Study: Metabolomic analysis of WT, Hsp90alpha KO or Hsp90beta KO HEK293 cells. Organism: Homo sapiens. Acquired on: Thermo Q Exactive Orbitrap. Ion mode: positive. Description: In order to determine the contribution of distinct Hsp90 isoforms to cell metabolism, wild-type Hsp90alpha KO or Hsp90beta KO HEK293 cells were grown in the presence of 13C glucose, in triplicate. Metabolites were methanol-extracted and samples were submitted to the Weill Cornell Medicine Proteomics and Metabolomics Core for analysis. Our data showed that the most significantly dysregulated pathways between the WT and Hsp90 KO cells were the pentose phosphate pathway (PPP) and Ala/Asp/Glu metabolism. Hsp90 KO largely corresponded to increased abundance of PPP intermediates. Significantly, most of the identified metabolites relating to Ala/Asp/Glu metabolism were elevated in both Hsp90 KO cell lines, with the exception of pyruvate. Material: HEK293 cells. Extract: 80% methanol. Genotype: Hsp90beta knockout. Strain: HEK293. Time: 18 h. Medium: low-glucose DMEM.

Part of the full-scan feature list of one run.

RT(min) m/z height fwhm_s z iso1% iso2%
9.50 114.055 8.0e4 10 - - -
9.50 338.050 6.8e4 6 - - -
9.50 340.100 6.2e4 6 - - -
9.50 362.094 5.2e4 6 - - -
9.50 72.055 5.1e4 5 - - -
9.50 293.053 5.0e4 6 - - -
9.50 300.645 4.7e4 10 - - -
9.50 219.134 4.0e4 7 - - -
9.50 277.075 3.6e4 5 - - -
9.50 205.118 3.5e4 7 - - -
9.50 365.069 3.4e4 5 - - -
9.50 400.050 2.8e4 5 - - -
9.50 192.014 2.8e4 5 - - -
9.52 139.086 5.4e4 40 - - -
9.52 176.029 5.2e4 6 - - -
9.52 152.082 4.8e4 82 - - -
9.52 224.058 4.4e4 5 - - -
9.52 155.056 4.0e4 5 - - -
9.52 255.082 3.9e4 6 - - -
9.52 149.023 3.3e4 5 - - -
9.52 228.072 3.3e4 9 - - -
9.52 108.057 3.1e4 46 - - -
9.54 296.065 2.5e5 10 - - -
9.54 537.194 1.9e5 6 - - -
9.54 283.102 1.5e5 9 - - -
9.54 221.018 8.4e4 6 - - -
9.54 137.071 7.0e4 96 - - -
9.54 356.077 6.4e4 11 - - -
9.54 433.142 6.2e4 7 - - -
9.54 137.051 5.9e4 9 - - -
9.54 128.143 4.5e4 51 - - -
9.54 416.128 4.4e4 5 - - -
9.54 113.071 3.9e4 58 - - -
9.56 307.110 2.1e5 9 - - -
9.56 668.263 1.1e5 6 - - -
9.56 253.060 9.5e4 10 - - -
9.56 496.215 5.6e4 6 - - -
9.56 307.097 5.1e4 6 - - -
9.56 186.185 4.5e4 51 - - -
9.58 515.212 2.5e5 7 - - -
9.58 673.300 2.2e5 10 - - -
9.58 271.071 1.5e5 11 - - -
9.58 804.369 8.7e4 5 - - -
9.58 646.281 6.9e4 5 - - -
9.58 432.161 3.6e4 6 - - -
9.60 715.435 2.4e5 7 - - -
9.60 782.386 1.1e5 8 - - -
9.60 255.093 1.1e5 13 - - -
9.60 675.818 9.9e4 5 - - -
9.60 79.903 7.6e4 6 - - -
9.60 806.888 7.3e4 5 - - -
9.60 138.055 7.2e4 50 - - -
9.60 138.091 6.6e4 70 - - -
9.62 249.155 2.0e5 13 - - -
9.62 392.189 1.6e5 11 - - -
9.62 80.028 1.3e5 11 - - -
9.62 485.754 2.9e4 11 - - -
9.62 93.736 2.8e4 6 - - -
9.64 132.086 3.4e5 26 - - -
9.64 406.035 1.2e5 19 - - -
9.64 104.059 8.0e4 6 - - -
9.64 259.107 6.9e4 13 - - -
9.64 400.450 5.4e4 5 - - -
9.64 609.793 4.8e4 8 - - -
9.64 787.923 4.3e4 7 - - -
9.64 102.861 2.9e4 6 - - -
9.66 134.077 2.3e5 24 - - -
9.66 72.055 1.8e5 10 - - -
9.66 918.491 1.2e5 6 - - -
9.66 863.947 1.1e5 7 2 88 -
9.66 732.879 8.3e4 8 - - -
9.66 77.664 4.8e4 6 - - -
9.66 115.050 4.5e4 25 - - -
9.66 102.678 4.4e4 5 - - -
9.66 386.869 4.3e4 5 - - -
9.68 126.055 1.9e5 167 - - -
9.68 473.189 1.3e5 10 - - -
9.68 715.491 1.1e5 6 - - -
9.68 852.956 9.6e4 7 2 52 -
9.68 929.483 4.7e4 7 - - -
9.68 78.571 3.8e4 6 - - -
9.70 79.178 2.6e5 14 - - -
9.70 286.131 1.6e5 19 - - -
9.70 798.413 1.3e5 8 2 76 -
9.70 136.089 1.1e5 94 - - -
9.70 406.057 1.0e5 19 - - -
9.70 940.474 9.9e4 8 - - -
9.70 675.326 9.8e4 5 - - -
9.70 929.981 9.1e4 6 - - -
9.70 126.066 6.0e4 13 - - -
9.70 667.341 4.7e4 7 - - -
9.70 104.286 4.6e4 10 - - -
9.70 94.832 3.8e4 8 - - -
9.72 87.079 2.3e5 12 - - -
9.72 406.044 1.5e5 18 - - -
9.72 678.837 1.2e5 11 2 126 -
9.72 80.765 1.1e5 8 - - -
9.72 563.231 9.8e4 12 - - -
9.72 406.019 5.3e4 12 - - -
9.72 305.171 3.5e4 17 - - -
9.72 104.284 3.5e4 12 - - -
9.74 133.061 2.0e5 15 - - -
9.74 131.084 1.3e5 8 - - -
9.74 522.274 1.3e5 7 - - -
9.74 190.130 1.3e5 7 - - -
9.74 420.150 1.2e5 6 - - -
9.74 612.801 1.1e5 8 - - -
9.76 120.060 2.6e5 10 - - -
9.76 177.074 1.1e5 8 - - -
9.76 80.763 5.2e4 16 - - -
9.78 72.055 2.0e5 14 - - -
9.78 715.477 1.4e5 5 - - -
9.78 462.179 1.2e5 6 - - -
9.78 438.178 1.1e5 6 - - -
9.78 303.542 7.0e4 6 - - -
9.78 386.168 5.8e4 6 - - -
9.78 73.515 5.1e4 5 - - -
9.80 87.079 2.2e5 8 - - -
9.80 176.040 2.1e5 10 - - -
9.80 295.098 1.5e5 8 - - -
9.80 131.869 1.3e5 12 - - -
9.80 168.077 1.2e5 20 - - -
9.80 107.070 1.0e5 40 - - -
9.80 125.090 9.3e4 46 - - -
9.80 100.482 5.6e4 8 - - -
9.80 430.121 4.9e4 6 - - -
9.82 113.215 2.6e5 10 - - -
9.82 212.185 1.3e5 8 - - -
9.82 364.117 1.2e5 6 - - -
9.82 309.127 1.2e5 10 - - -
9.84 140.002 1.0e5 24 - - -
9.84 82.052 1.0e5 5 - - -
9.84 130.063 9.6e4 13 - - -
9.84 331.054 4.7e4 10 - - -
9.84 375.047 3.5e4 6 - - -
9.86 230.044 2.6e5 10 - - -
9.86 318.097 2.6e5 11 - - -
9.86 158.081 2.6e5 19 - - -
9.86 214.067 2.3e5 8 - - -
9.86 127.086 1.8e5 223 - - -
9.86 174.063 1.6e5 8 - - -
9.86 272.017 1.5e5 14 - - -
9.86 305.069 1.5e5 7 - - -
9.86 274.070 1.5e5 8 - - -
9.86 143.081 1.3e5 24 - - -
9.86 299.052 1.2e5 8 - - -
9.86 142.948 1.1e5 7 - - -
9.86 367.065 1.0e5 8 - - -
9.86 109.621 9.5e4 10 - - -
9.86 162.210 9.3e4 5 - - -
9.86 261.093 5.0e4 11 - - -
9.86 97.780 4.4e4 7 - - -
9.86 83.209 4.2e4 8 - - -
9.86 440.092 3.6e4 6 - - -
9.88 103.633 1.5e5 10 - - -
9.88 284.135 1.4e5 12 - - -
9.88 182.081 1.3e5 20 - - -
9.88 194.032 1.2e5 10 - - -
9.88 204.098 1.2e5 8 - - -
9.88 402.132 1.2e5 6 - - -
9.88 132.111 1.1e5 11 - - -
9.88 140.739 1.0e5 10 - - -
9.88 300.645 8.9e4 5 - - -
9.88 170.092 8.4e4 17 - - -
9.88 287.028 8.4e4 7 - - -
9.88 582.271 7.1e4 17 - - -
9.88 277.070 4.4e4 10 - - -
9.88 79.228 3.2e4 5 - - -
9.90 84.044 1.5e5 18 - - -
9.90 124.189 1.4e5 8 - - -
9.90 136.089 1.3e5 34 - - -
9.90 120.073 1.2e5 12 - - -
9.90 150.058 1.1e5 19 - - -
9.90 139.050 9.4e4 19 - - -
9.90 226.079 9.2e4 8 - - -
9.90 97.076 7.8e4 22 - - -
9.90 213.142 7.0e4 29 - - -
9.90 164.091 7.0e4 7 - - -
9.90 75.100 3.7e4 5 - - -
9.90 262.842 3.3e4 8 - - -
9.92 267.032 2.9e5 8 - - -
9.92 262.128 2.4e5 12 - - -
9.92 234.077 2.3e5 11 - - -
9.92 90.058 1.4e5 5 - - -
9.92 311.146 1.2e5 11 - - -
9.92 153.991 1.2e5 7 - - -
9.92 92.062 1.1e5 10 - - -
9.92 171.095 1.1e5 20 - - -
9.92 75.063 8.5e4 16 - - -
9.92 116.143 7.9e4 22 - - -
9.92 91.052 7.6e4 13 - - -
9.92 187.265 7.4e4 6 - - -
9.92 98.123 7.2e4 11 - - -
9.92 142.047 6.8e4 7 - - -
9.92 193.143 3.0e4 13 - - -
9.92 211.098 3.0e4 8 - - -
9.94 244.165 1.2e5 14 - - -
9.94 162.112 8.6e4 13 - - -
9.94 144.065 8.3e4 5 - - -
9.94 146.165 7.9e4 12 - - -
9.94 400.108 7.1e4 7 - - -
9.94 154.097 7.0e4 24 - - -
9.94 275.059 6.8e4 8 - - -
9.94 376.051 6.4e4 6 - - -
9.94 240.084 6.1e4 7 - - -
9.94 111.091 6.1e4 8 - - -
9.96 251.054 1.8e5 8 - - -
9.96 537.072 9.1e4 6 - - -
9.96 335.094 9.0e4 11 - - -
9.96 94.052 7.7e4 6 - - -
9.96 263.010 7.7e4 6 - - -
9.96 291.639 7.3e4 8 - - -
9.96 115.095 7.3e4 21 - - -
9.96 117.102 6.7e4 18 - - -
9.96 193.081 6.7e4 8 - - -
9.96 138.091 5.3e4 12 - - -
9.96 167.081 4.8e4 13 - - -
9.96 262.997 2.6e4 6 - - -
9.98 515.089 1.3e5 6 - - -
9.98 138.066 1.3e5 17 - - -
9.98 272.049 1.0e5 7 - - -
9.98 385.128 9.1e4 17 - - -
9.98 285.013 8.5e4 6 - - -
9.98 429.157 7.0e4 5 - - -
9.98 175.119 6.9e4 10 - - -
9.98 128.082 6.4e4 10 - - -
9.98 246.144 6.4e4 8 - - -
9.98 394.024 6.1e4 5 - - -
9.98 141.066 5.9e4 18 - - -
9.98 169.079 5.7e4 7 - - -
9.98 152.082 5.4e4 14 - - -
9.98 112.050 5.3e4 18 - - -
9.98 185.092 5.1e4 6 - - -
9.98 392.287 4.7e4 10 - - -
9.98 180.087 3.7e4 6 - - -
9.98 156.090 3.1e4 10 - - -
10.00 173.021 2.1e5 11 - - -
10.00 169.986 2.0e5 10 - - -
10.00 196.064 1.7e5 11 - - -
10.00 250.067 1.4e5 11 - - -
10.00 253.077 1.3e5 12 - - -
10.00 416.036 1.2e5 7 - - -
10.00 377.203 1.2e5 11 - - -
10.00 189.123 1.1e5 13 - - -
10.00 163.071 1.1e5 10 - - -
10.00 310.120 8.6e4 7 - - -
10.00 151.053 7.8e4 5 - - -
10.00 382.008 7.6e4 6 - - -
10.00 98.984 7.0e4 7 - - -
10.00 321.016 6.4e4 6 - - -
10.00 128.107 6.4e4 17 - - -
10.00 525.055 6.1e4 5 - - -
10.00 666.131 5.9e4 7 - - -
10.00 142.086 5.9e4 8 - - -
10.00 138.055 5.9e4 19 - - -
10.00 392.046 5.8e4 5 - - -
10.00 117.074 5.3e4 16 - - -
10.00 366.070 4.8e4 7 - - -
10.00 440.142 4.7e4 7 - - -
10.00 279.118 4.4e4 11 - - -
10.00 359.087 4.3e4 6 - - -
10.00 125.107 4.3e4 14 - - -
10.00 168.065 4.3e4 6 - - -
10.00 330.072 3.7e4 7 - - -
10.02 366.043 1.1e5 7 - - -
10.02 111.026 8.8e4 11 - - -
10.02 541.050 8.7e4 5 - - -
10.02 140.010 8.5e4 10 - - -
10.02 394.054 7.9e4 7 - - -
10.02 194.117 6.8e4 26 - - -
10.02 519.068 6.8e4 5 - - -
10.02 568.156 6.7e4 5 - - -
10.02 365.105 5.7e4 7 - - -
10.02 272.171 5.3e4 8 - - -
10.02 298.020 5.2e4 6 - - -
10.02 513.125 5.1e4 6 - - -
10.02 304.100 4.9e4 6 - - -
10.02 195.122 4.6e4 17 - - -
10.02 160.097 4.4e4 6 - - -
10.02 211.012 4.2e4 8 - - -
10.02 366.031 4.2e4 5 - - -
10.02 111.025 4.1e4 14 - - -
10.02 172.169 4.1e4 8 - - -
10.04 171.112 2.4e5 30 - - -
10.04 304.161 1.9e5 12 - - -
10.04 257.023 1.2e5 6 - - -
10.04 219.047 9.1e4 7 - - -
10.04 481.092 9.0e4 6 - - -
10.04 189.030 8.4e4 12 - - -
10.04 136.075 8.2e4 18 - - -
10.04 606.106 7.9e4 7 - - -
10.04 628.088 7.4e4 5 - - -
10.04 230.186 6.9e4 10 - - -
10.04 404.019 6.6e4 5 - - -
10.04 193.064 6.4e4 5 - - -
10.04 491.057 6.2e4 5 - - -
10.04 145.097 4.7e4 11 - - -
10.04 134.071 4.2e4 8 - - -
10.04 135.055 4.2e4 8 - - -
10.04 156.113 4.0e4 8 - - -
10.06 382.037 2.5e5 7 - - -
10.06 469.075 2.4e5 7 - - -
10.06 447.121 1.0e5 10 - - -
10.06 731.120 9.0e4 5 - - -
10.06 237.037 8.4e4 11 - - -
10.06 398.003 7.4e4 6 - - -
10.06 195.087 6.8e4 25 - - -
10.06 644.082 6.3e4 5 - - -
10.06 140.082 5.4e4 13 - - -
10.06 259.190 5.3e4 7 - - -
10.06 594.116 4.8e4 6 - - -
10.06 132.095 4.1e4 7 - - -
10.06 70.065 4.0e4 7 - - -
10.06 103.050 3.7e4 11 - - -
10.06 162.076 3.7e4 12 - - -
10.06 197.076 3.7e4 10 - - -
10.06 169.133 3.6e4 6 - - -
10.06 185.165 3.6e4 8 - - -
10.06 361.207 3.5e4 6 - - -
10.06 578.095 3.5e4 5 - - -
10.06 384.033 3.5e4 5 - - -
10.06 148.060 2.9e4 10 - - -
10.08 360.055 2.0e5 8 - - -
10.08 594.089 1.4e5 6 - - -
10.08 507.053 1.4e5 7 - - -
10.08 741.086 9.4e4 5 - - -
10.08 795.057 6.1e4 6 - - -
10.08 158.037 5.5e4 12 - - -
10.08 149.071 5.3e4 13 - - -
10.08 155.081 5.0e4 12 - - -
10.08 136.112 4.7e4 12 - - -
10.08 152.070 4.6e4 11 - - -
10.08 146.980 4.4e4 12 - - -
10.08 373.321 4.4e4 13 - - -
10.08 168.123 3.8e4 7 - - -
10.08 164.143 3.7e4 7 - - -
10.08 126.091 3.6e4 7 - - -
10.08 186.185 3.3e4 10 - - -
10.08 126.127 2.7e4 6 - - -
10.10 757.081 1.8e5 6 - - -
10.10 697.149 9.7e4 6 - - -
10.10 719.103 7.2e4 5 - - -
10.10 146.081 5.5e4 14 - - -
10.10 302.145 5.2e4 5 - - -
10.10 354.285 4.1e4 10 - - -
10.10 191.164 3.7e4 4 - - -
10.12 860.113 2.5e5 6 - - -
10.12 103.086 1.8e5 23 - - -
10.12 620.123 1.5e5 6 - - -
10.12 143.045 1.4e5 5 - - -
10.12 118.122 6.9e4 16 - - -
10.12 165.113 6.6e4 13 - - -
10.12 202.122 6.1e4 12 - - -
10.12 123.100 6.0e4 20 - - -
10.12 126.066 5.8e4 8 - - -
10.14 270.127 2.6e5 11 - - -
10.14 117.066 2.4e5 11 - - -
10.14 647.134 2.2e5 6 - - -
10.14 204.086 1.8e5 6 - - -
10.14 775.072 1.5e5 11 - - -
10.14 264.107 1.5e5 7 - - -
10.14 324.112 1.4e5 13 - - -
10.14 247.128 1.3e5 6 - - -
10.14 715.127 1.3e5 8 - - -
10.14 772.148 1.2e5 6 - - -
10.14 207.097 1.2e5 6 - - -
10.14 745.137 1.2e5 6 - - -
10.14 222.107 1.0e5 7 - - -
10.14 194.084 1.0e5 6 - - -
10.14 387.035 1.0e5 13 - - -
10.14 393.126 1.0e5 5 - - -
10.14 897.162 9.5e4 6 - - -
10.14 82.048 8.5e4 9 - - -
10.14 176.037 7.8e4 10 - - -
10.14 710.569 6.7e4 7 - - -
10.14 247.075 4.6e4 11 - - -
10.16 108.011 2.2e5 12 - - -
10.16 590.113 1.7e5 11 - - -
10.16 876.108 1.6e5 8 - - -
10.16 90.091 1.6e5 32 - - -
10.16 195.097 1.5e5 6 - - -
10.16 145.044 1.5e5 8 - - -
10.16 272.090 1.4e5 9 - - -
10.16 393.077 1.1e5 11 - - -
10.16 378.046 1.1e5 11 - - -
10.16 114.055 1.1e5 7 - - -
10.16 192.086 1.0e5 10 - - -
10.16 214.090 9.7e4 7 - - -
10.16 164.784 8.8e4 12 - - -
10.16 239.139 8.4e4 10 - - -
10.16 75.031 8.3e4 14 - - -
10.16 151.088 7.4e4 8 - - -
10.16 158.096 5.9e4 19 - - -
10.16 139.086 4.9e4 17 - - -
10.16 227.102 4.1e4 10 - - -
10.18 360.149 1.9e5 8 - - -
10.18 133.059 1.3e5 9 - - -
10.18 585.554 1.0e5 9 - - -
10.18 252.107 9.3e4 6 - - -
10.18 170.096 8.4e4 7 - - -
